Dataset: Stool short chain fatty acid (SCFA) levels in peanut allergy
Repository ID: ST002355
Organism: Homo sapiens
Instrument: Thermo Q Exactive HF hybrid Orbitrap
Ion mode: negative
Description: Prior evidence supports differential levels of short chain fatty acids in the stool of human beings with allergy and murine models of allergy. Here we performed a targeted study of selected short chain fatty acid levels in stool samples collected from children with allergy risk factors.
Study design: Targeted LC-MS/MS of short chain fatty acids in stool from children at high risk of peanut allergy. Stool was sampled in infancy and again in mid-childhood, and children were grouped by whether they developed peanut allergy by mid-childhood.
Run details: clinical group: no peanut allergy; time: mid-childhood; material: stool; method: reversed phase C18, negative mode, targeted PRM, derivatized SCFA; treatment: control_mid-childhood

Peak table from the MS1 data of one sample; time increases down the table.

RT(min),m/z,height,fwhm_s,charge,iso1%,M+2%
5.62,203.0919,5.9e3,2,-,-,-
5.63,174.9963,1.6e4,6,-,-,-
5.63,170.8325,8.1e3,11,-,-,-
5.63,201.1127,5.5e3,1,-,-,-
5.63,242.8873,5.2e3,1,-,-,-
5.63,231.8711,5.1e3,3,-,-,-
5.63,463.8962,5.0e3,4,-,-,-
5.64,171.0192,8.3e3,8,-,-,-
5.64,171.8314,7.3e3,3,-,-,-
5.65,202.9179,5.3e3,1,-,-,-
5.65,168.9480,7.4e3,3,-,-,-
5.65,417.9254,6.9e3,15,-,-,-
5.65,222.9834,5.4e3,3,-,-,-
5.65,198.8849,5.2e3,4,-,-,-
5.65,213.0376,5.1e3,3,-,-,-
5.66,163.8966,8.7e3,31,-,-,-
5.66,163.0392,6.9e3,9,-,-,-
5.66,320.8911,5.3e3,3,-,-,-
5.66,211.0971,1.2e4,23,-,-,-
5.66,346.1159,1.1e4,4,-,-,-
5.66,318.8750,7.0e3,3,-,-,-
5.66,227.0923,6.7e3,18,-,-,-
5.66,156.9867,6.4e3,4,-,-,-
5.66,383.8517,5.0e3,3,-,-,-
5.67,308.1255,7.4e3,3,-,-,-
5.67,216.9091,6.1e3,4,-,-,-
5.67,377.0662,1.8e4,4,-,-,-
5.67,201.9056,6.5e3,4,-,-,-
5.68,404.0851,2.0e4,3,-,-,-
5.68,477.0643,6.3e3,2,-,-,-
5.68,255.9509,5.3e3,1,-,-,-
5.68,358.8612,4.9e3,3,-,-,-
5.68,160.9137,9.3e3,6,-,-,-
5.68,172.8672,5.4e3,1,-,-,-
5.68,164.0345,5.0e3,3,-,-,-
5.69,174.9968,1.5e4,3,-,-,-
5.69,379.0632,6.0e3,3,-,-,-
5.69,364.8781,5.6e3,3,-,-,-
5.69,266.9101,8.2e3,3,-,-,-
5.69,173.1175,6.5e3,4,-,-,-
5.69,268.9208,6.4e3,3,-,-,-
5.69,168.9231,6.1e3,7,-,-,-
5.70,235.8617,1.1e4,2,-,-,-
5.70,153.9323,7.3e3,12,-,-,-
5.70,222.9108,7.2e3,20,-,-,-
5.71,174.9138,1.6e4,2,-,-,-
5.71,297.1531,8.6e3,11,-,-,-
5.71,392.8700,7.8e3,3,-,-,-
5.71,271.1189,6.1e3,3,-,-,-
5.71,222.9833,5.3e3,2,-,-,-
5.71,180.9225,1.8e4,2,-,-,-
5.71,194.0079,1.3e4,2,-,-,-
5.71,160.9141,1.3e4,5,-,-,-
5.71,232.9885,1.1e4,2,-,-,-
5.71,376.9040,9.5e3,5,-,-,-
5.71,317.8923,8.8e3,52,-,-,-
5.71,236.9119,8.4e3,3,-,-,-
5.71,325.9066,7.7e3,20,-,-,-
5.72,220.9126,1.9e4,74,-,-,-
5.72,270.1257,1.7e4,4,-,-,-
5.72,395.9088,1.6e4,31,-,-,-
5.72,286.9700,1.5e4,4,-,-,-
5.72,298.8875,1.0e4,8,-,-,-
5.72,288.9006,9.6e3,15,-,-,-
5.72,350.8586,8.2e3,2,-,-,-
5.72,229.1079,8.1e3,27,-,-,-
5.72,266.0669,1.8e4,6,-,-,-
5.72,400.9097,1.2e4,5,-,-,-
5.72,180.8127,1.1e4,4,-,-,-
5.72,181.0157,1.0e4,13,-,-,-
5.72,172.9818,8.0e3,4,-,-,-
5.72,284.8863,7.9e3,3,-,-,-
5.72,179.0343,7.0e3,12,-,-,-
5.73,230.7661,2.4e4,24,-,-,-
5.73,235.0565,1.8e4,2,-,-,-
5.73,180.9301,1.4e4,1,-,-,-
5.73,273.0982,1.0e4,2,-,-,-
5.73,210.9366,9.7e3,6,-,-,-
5.73,279.0001,8.7e3,2,-,-,-
5.73,185.9155,6.3e3,3,-,-,-
5.73,250.9647,1.3e4,6,-,-,-
5.73,315.0120,9.2e3,1,-,-,-
5.73,191.9312,8.4e3,7,-,-,-
5.73,162.9817,7.3e3,3,-,-,-
5.73,161.0447,7.2e3,2,-,-,-
5.74,450.0715,1.6e4,6,-,-,-
5.74,197.8118,1.4e4,5,-,-,-
5.74,169.0498,9.0e3,5,-,-,-
5.74,377.8576,7.1e3,3,-,-,-
5.74,262.0758,1.1e4,2,-,-,-
5.74,343.0067,1.1e4,2,-,-,-
5.74,284.9248,8.7e3,58,-,-,-
5.74,396.1628,2.2e4,5,-,-,-
5.74,300.9967,1.8e4,6,-,-,-
5.74,296.0562,1.4e4,6,-,-,-
5.74,271.0647,1.3e4,19,-,-,-
5.74,305.0034,1.3e4,6,-,-,-
5.74,261.0687,1.2e4,7,-,-,-
5.74,168.9194,8.1e3,3,-,-,-
5.74,162.9116,8.0e3,24,-,-,-
5.74,184.8893,7.0e3,2,-,-,-
5.75,176.8166,2.2e4,133,-,-,-
5.75,153.0629,2.1e4,4,-,-,-
5.75,174.9141,1.8e4,4,-,-,-
5.75,322.9139,1.8e4,6,-,-,-
5.75,343.0016,1.5e4,3,-,-,-
5.75,150.0186,1.5e4,5,-,-,-
5.75,273.0922,1.5e4,5,-,-,-
5.75,185.0424,1.4e4,6,-,-,-
5.75,210.9496,1.3e4,4,-,-,-
5.75,333.9668,1.2e4,6,-,-,-
5.75,431.1275,1.2e4,5,-,-,-
5.75,316.8747,9.8e3,10,-,-,-
5.75,171.0191,8.3e3,2,-,-,-
5.75,179.0646,1.7e4,5,-,-,-
5.75,371.9830,1.4e4,3,-,-,-
5.75,207.9183,1.3e4,9,-,-,-
5.76,303.9954,2.5e4,6,-,-,-
5.76,313.1235,2.0e4,6,-,-,-
5.76,436.8774,1.5e4,2,-,-,-
5.76,228.9633,1.5e4,32,-,-,-
5.76,297.0008,1.3e4,3,-,-,-
5.76,185.0059,1.2e4,7,-,-,-
5.76,315.1391,8.7e3,2,-,-,-
5.77,477.9737,2.4e4,4,-,-,-
5.77,362.9412,2.3e4,5,-,-,-
5.77,329.1548,2.3e4,3,-,-,-
5.77,323.9379,2.2e4,8,-,-,-
5.77,372.9963,1.8e4,6,-,-,-
5.77,316.8969,1.3e4,10,-,-,-
5.77,196.3429,1.3e4,6,-,-,-
5.77,180.8121,1.1e4,2,-,-,-
5.77,305.9936,9.9e3,5,-,-,-
5.77,338.9796,2.2e4,6,-,-,-
5.77,181.0803,2.1e4,5,-,-,-
5.77,248.9094,1.8e4,25,-,-,-
5.77,298.9438,1.7e4,27,-,-,-
5.77,217.1077,1.5e4,7,-,-,-
5.77,429.1207,1.4e4,4,-,-,-
5.77,234.0431,1.4e4,4,-,-,-
5.77,260.0057,1.3e4,4,-,-,-
5.77,292.9869,1.3e4,8,-,-,-
5.77,336.1032,1.3e4,8,-,-,-
5.77,288.9725,1.2e4,5,-,-,-
5.77,379.9223,1.2e4,5,-,-,-
5.77,178.0583,1.1e4,6,-,-,-
5.77,180.9118,1.1e4,10,-,-,-
5.77,288.9534,1.0e4,14,-,-,-
5.77,333.0510,1.5e4,4,-,-,-
5.77,204.9018,1.2e4,20,-,-,-
5.77,342.9477,1.1e4,121,-,-,-
5.77,279.0001,1.1e4,5,-,-,-
5.77,347.9549,9.5e3,3,-,-,-
5.77,282.9365,9.2e3,15,-,-,-
5.77,369.9059,7.6e3,4,-,-,-
5.78,410.9893,2.3e4,4,-,-,-
5.78,407.9907,1.4e4,4,-,-,-
5.78,168.9477,1.1e4,7,-,-,-
5.78,249.9345,1.0e4,13,-,-,-
5.78,315.0120,9.0e3,3,-,-,-
5.78,151.0503,2.0e4,6,-,-,-
5.78,258.0561,1.8e4,4,-,-,-
5.78,296.9678,1.0e4,8,-,-,-
5.78,411.8939,9.9e3,4,-,-,-
5.78,255.0333,9.1e3,9,-,-,-
5.79,292.0341,2.4e4,4,-,-,-
5.79,285.0922,2.3e4,6,-,-,-
5.79,347.0846,2.3e4,3,-,-,-
5.79,399.9573,1.8e4,6,-,-,-
5.79,180.9228,1.8e4,4,-,-,-
5.79,316.8874,1.3e4,15,-,-,-
5.79,164.0457,1.3e4,4,-,-,-
5.79,271.0647,1.1e4,9,-,-,-
5.79,365.8895,9.7e3,2,-,-,-
5.79,171.0191,9.1e3,4,-,-,-
5.79,232.9893,1.8e4,2,-,-,-
5.80,322.0626,1.6e4,2,-,-,-
5.80,255.9219,1.4e4,137,-,-,-
5.80,159.8930,1.1e4,29,-,-,-
5.80,196.0573,1.1e4,3,-,-,-
5.80,190.0141,9.7e3,1,-,-,-
5.80,325.9066,7.8e3,37,-,-,-
5.80,159.9644,7.8e3,58,-,-,-
5.80,174.9141,1.6e4,7,-,-,-
5.80,390.8921,6.8e3,2,-,-,-
5.81,209.9350,1.5e4,26,-,-,-
5.81,272.8990,1.5e4,35,-,-,-
5.81,291.9558,1.4e4,6,-,-,-
5.81,215.0921,1.2e4,42,-,-,-
5.81,297.0009,1.0e4,2,-,-,-
5.81,249.9048,1.0e4,26,-,-,-
5.81,337.8892,9.6e3,66,-,-,-
5.81,162.9116,9.5e3,10,-,-,-
5.81,176.8999,7.2e3,6,-,-,-
5.81,181.9167,1.7e4,18,-,-,-
5.81,245.1604,1.6e4,26,-,-,-
5.81,222.9107,1.0e4,3,-,-,-
5.81,430.1144,8.6e3,5,-,-,-
5.81,181.9311,8.0e3,3,-,-,-
5.81,180.8119,7.2e3,34,-,-,-
5.81,180.9227,1.7e4,1,-,-,-
5.81,166.9258,1.4e4,41,-,-,-
5.81,194.9460,1.3e4,13,-,-,-
5.81,159.1017,1.3e4,8,-,-,-
5.81,163.0392,8.4e3,13,-,-,-
5.81,291.8652,7.3e3,23,-,-,-
5.82,384.8848,1.0e4,4,-,-,-
5.82,290.8736,8.8e3,24,-,-,-
5.82,352.8728,7.6e3,24,-,-,-
5.82,272.8899,7.4e3,11,-,-,-
5.82,243.0873,7.3e3,19,-,-,-
5.82,186.9387,6.9e3,4,-,-,-
5.82,180.9290,1.1e4,15,-,-,-
5.82,239.1228,1.0e4,42,-,-,-
5.82,396.8822,9.3e3,52,-,-,-
5.83,454.2577,2.2e4,2,1,29,-
5.83,365.8893,1.1e4,9,-,-,-
5.83,404.1580,1.0e4,3,-,-,-
5.83,224.8827,8.2e3,47,-,-,-
5.83,234.9334,7.5e3,3,-,-,-
5.83,488.8292,7.4e3,2,-,-,-
5.83,286.9124,7.4e3,1,-,-,-
5.83,161.8932,6.7e3,38,-,-,-
5.83,324.8589,6.5e3,17,-,-,-
5.83,284.8863,5.2e3,2,-,-,-
5.83,400.9095,1.1e4,4,-,-,-
5.83,244.9602,9.3e3,60,-,-,-
5.83,390.8746,5.3e3,3,-,-,-
5.84,320.9038,1.3e4,20,-,-,-
5.84,207.0117,9.9e3,19,-,-,-
5.84,447.1768,1.4e4,2,-,-,-
5.84,429.8598,1.1e4,17,-,-,-
5.84,290.9033,8.3e3,46,-,-,-
5.84,216.8984,7.9e3,49,-,-,-
5.84,437.1478,7.6e3,2,-,-,-
5.84,464.1668,7.2e3,2,-,-,-
5.84,225.0015,5.8e3,2,-,-,-
5.84,355.8936,5.7e3,3,-,-,-
5.85,229.8740,1.6e4,19,-,-,-
5.85,160.9142,1.1e4,3,-,-,-
5.85,166.9425,7.5e3,24,-,-,-
5.85,216.9090,5.2e3,2,-,-,-
5.85,316.8748,7.9e3,22,-,-,-
5.85,267.8870,7.4e3,64,-,-,-
5.85,184.8891,6.8e3,19,-,-,-
5.85,462.8795,5.5e3,4,-,-,-
5.85,220.9236,5.4e3,3,-,-,-
5.86,187.0137,1.1e4,35,-,-,-
5.86,201.0763,7.9e3,62,-,-,-
5.86,320.8910,6.6e3,4,-,-,-
5.86,309.8566,6.4e3,12,-,-,-
5.86,207.8771,6.1e3,3,-,-,-
5.86,236.9120,5.5e3,3,-,-,-
5.87,187.8730,1.1e4,66,-,-,-
5.87,342.8250,5.8e3,4,-,-,-
5.87,282.0732,5.2e3,3,-,-,-
5.87,231.0873,5.2e3,4,-,-,-
5.87,171.9403,4.9e3,3,-,-,-
5.87,264.9285,7.9e3,10,-,-,-
5.87,169.0862,5.4e3,2,-,-,-
5.87,360.8581,5.1e3,2,-,-,-
5.88,190.0140,8.0e3,3,-,-,-
5.88,250.0469,6.2e3,4,-,-,-
5.88,180.8127,5.7e3,7,-,-,-
5.88,288.9148,5.1e3,6,-,-,-
5.88,174.9962,1.5e4,4,-,-,-
5.88,384.8628,5.2e3,4,-,-,-
5.88,377.8577,5.1e3,4,-,-,-
5.89,180.9228,1.5e4,5,-,-,-
5.89,170.8701,7.9e3,18,-,-,-
5.89,197.0268,7.6e3,3,-,-,-
5.89,179.9805,7.5e3,64,-,-,-
5.89,273.0982,6.7e3,18,-,-,-
5.89,383.8517,6.5e3,3,-,-,-
5.89,164.8947,6.3e3,8,-,-,-
5.89,350.8586,5.7e3,3,-,-,-
5.89,165.9298,5.6e3,4,-,-,-
5.89,207.9843,5.1e3,12,-,-,-
5.89,266.9946,5.0e3,2,-,-,-
5.89,180.9293,9.2e3,5,-,-,-
5.89,160.9141,8.7e3,5,-,-,-
5.89,226.9002,6.5e3,13,-,-,-
5.89,267.9238,6.1e3,7,-,-,-
5.90,343.8938,7.3e3,61,-,-,-
5.90,266.9102,7.4e3,62,-,-,-
5.90,417.9253,5.4e3,5,-,-,-
5.91,286.9699,1.1e4,49,-,-,-
5.91,150.9459,9.7e3,133,-,-,-
5.91,182.9210,9.6e3,37,-,-,-
5.91,314.9241,6.8e3,5,-,-,-
5.91,160.8411,1.2e4,8,-,-,-
5.91,160.8918,1.1e4,65,-,-,-
5.91,235.8615,1.1e4,5,-,-,-
5.91,294.8852,8.3e3,64,-,-,-
5.91,488.8290,6.6e3,32,-,-,-
5.91,191.9283,6.3e3,3,-,-,-
5.91,375.8439,6.2e3,18,-,-,-
5.91,355.8554,5.6e3,2,-,-,-
5.91,214.0329,5.5e3,3,-,-,-
5.91,207.8775,5.5e3,9,-,-,-
5.92,174.9142,1.5e4,5,-,-,-
5.92,411.8938,9.5e3,14,-,-,-
5.92,168.9480,8.4e3,5,-,-,-
5.92,231.8630,6.6e3,18,-,-,-
5.92,390.8746,5.9e3,6,-,-,-
5.92,295.9053,5.9e3,5,-,-,-
5.92,236.9362,5.8e3,14,-,-,-
5.92,216.8889,4.9e3,2,-,-,-
5.93,189.0762,8.0e3,30,-,-,-
5.93,171.0192,7.1e3,5,-,-,-
5.93,186.9386,5.7e3,4,-,-,-
5.93,341.9057,5.6e3,7,-,-,-
5.93,186.1129,5.3e3,3,-,-,-
5.93,156.9866,5.0e3,2,-,-,-
5.93,163.9405,7.5e3,63,-,-,-
5.93,204.8923,7.1e3,20,-,-,-
5.93,171.8310,5.5e3,3,-,-,-
5.93,259.9095,5.0e3,3,-,-,-
5.94,424.8185,5.3e3,5,-,-,-
5.95,301.9345,7.0e3,9,-,-,-
5.95,268.9208,5.1e3,7,-,-,-
5.96,170.8325,1.1e4,62,-,-,-
5.96,295.8818,6.4e3,30,-,-,-
5.96,197.8074,6.0e3,8,-,-,-
5.96,153.9323,6.0e3,14,-,-,-
5.96,462.8794,5.9e3,25,-,-,-
5.96,164.0345,5.1e3,5,-,-,-
5.96,158.8921,5.1e3,3,-,-,-
5.96,209.8333,1.7e4,65,-,-,-
5.96,168.9477,6.9e3,2,-,-,-
5.96,273.9235,6.3e3,23,-,-,-
5.96,172.8295,5.8e3,5,-,-,-
5.96,463.8961,5.6e3,4,-,-,-
5.97,174.9962,1.4e4,6,-,-,-
5.97,160.9142,9.0e3,3,-,-,-
5.97,168.9230,5.7e3,9,-,-,-
5.97,314.9529,5.6e3,4,-,-,-
5.97,255.8220,1.2e4,63,-,-,-
5.97,171.8309,7.8e3,2,-,-,-
5.97,292.8705,6.8e3,64,-,-,-
5.97,345.8643,5.9e3,13,-,-,-
5.97,283.9470,5.4e3,8,-,-,-
5.97,320.8910,5.3e3,5,-,-,-
5.97,259.8162,5.1e3,4,-,-,-
5.97,404.0850,2.0e4,3,-,-,-
5.97,180.9300,9.3e3,2,-,-,-
5.97,379.0631,8.6e3,2,-,-,-
5.97,250.0468,6.9e3,3,-,-,-
5.97,291.8747,6.9e3,41,-,-,-
5.97,455.0824,6.5e3,2,-,-,-
5.97,284.8863,5.0e3,5,-,-,-
5.97,169.0862,5.0e3,2,-,-,-
5.98,377.0661,2.1e4,3,-,-,-
5.98,189.1318,2.1e4,3,-,-,-
5.98,174.9144,1.4e4,2,-,-,-
5.98,318.8749,6.1e3,6,-,-,-
5.99,409.0768,2.4e4,3,-,-,-
5.99,200.9970,1.7e4,4,-,-,-
5.99,222.9059,8.8e3,28,-,-,-
5.99,364.8780,5.6e3,19,-,-,-
5.99,186.1129,5.5e3,5,-,-,-
5.99,333.8985,1.1e4,21,-,-,-
5.99,221.1042,6.3e3,2,-,-,-
5.99,239.9348,5.0e3,5,-,-,-
6.00,229.9370,5.6e3,2,-,-,-
6.00,391.8970,4.9e3,3,-,-,-
6.01,174.9974,1.1e4,3,-,-,-
6.01,180.9292,8.2e3,4,-,-,-
6.01,166.9070,4.9e3,2,-,-,-
6.01,293.1257,1.5e4,3,-,-,-
6.01,186.9386,6.3e3,8,-,-,-
6.01,373.9053,5.0e3,6,-,-,-
6.01,176.8999,4.9e3,4,-,-,-
6.02,171.8312,6.8e3,6,-,-,-
6.02,168.9478,6.7e3,3,-,-,-
6.02,387.8759,5.9e3,28,-,-,-
6.02,173.1176,5.3e3,5,-,-,-
6.02,174.9141,1.5e4,4,-,-,-
6.02,235.8617,9.3e3,5,-,-,-
6.02,261.8924,7.9e3,62,-,-,-
6.02,272.8899,6.1e3,15,-,-,-
6.03,332.9321,5.2e3,4,-,-,-
6.03,214.0329,5.0e3,3,-,-,-
6.03,199.9208,1.0e4,65,-,-,-
6.03,294.0734,9.3e3,3,-,-,-
6.03,238.8898,7.5e3,55,-,-,-
6.04,154.9456,7.9e3,65,-,-,-
6.04,231.0872,5.5e3,8,-,-,-
6.04,156.9867,5.0e3,7,-,-,-
6.04,180.9229,1.6e4,58,-,-,-
6.04,222.8856,1.0e4,66,-,-,-
6.04,320.0656,1.0e4,5,-,-,-
6.04,160.9142,7.0e3,1,-,-,-
6.04,191.9310,7.0e3,6,-,-,-
6.04,194.9365,5.8e3,4,-,-,-
6.04,358.8610,5.2e3,1,-,-,-
6.05,174.9963,1.5e4,3,-,-,-
6.05,321.9038,1.1e4,67,-,-,-
6.05,235.9906,9.6e3,4,-,-,-
6.05,220.9236,5.6e3,6,-,-,-
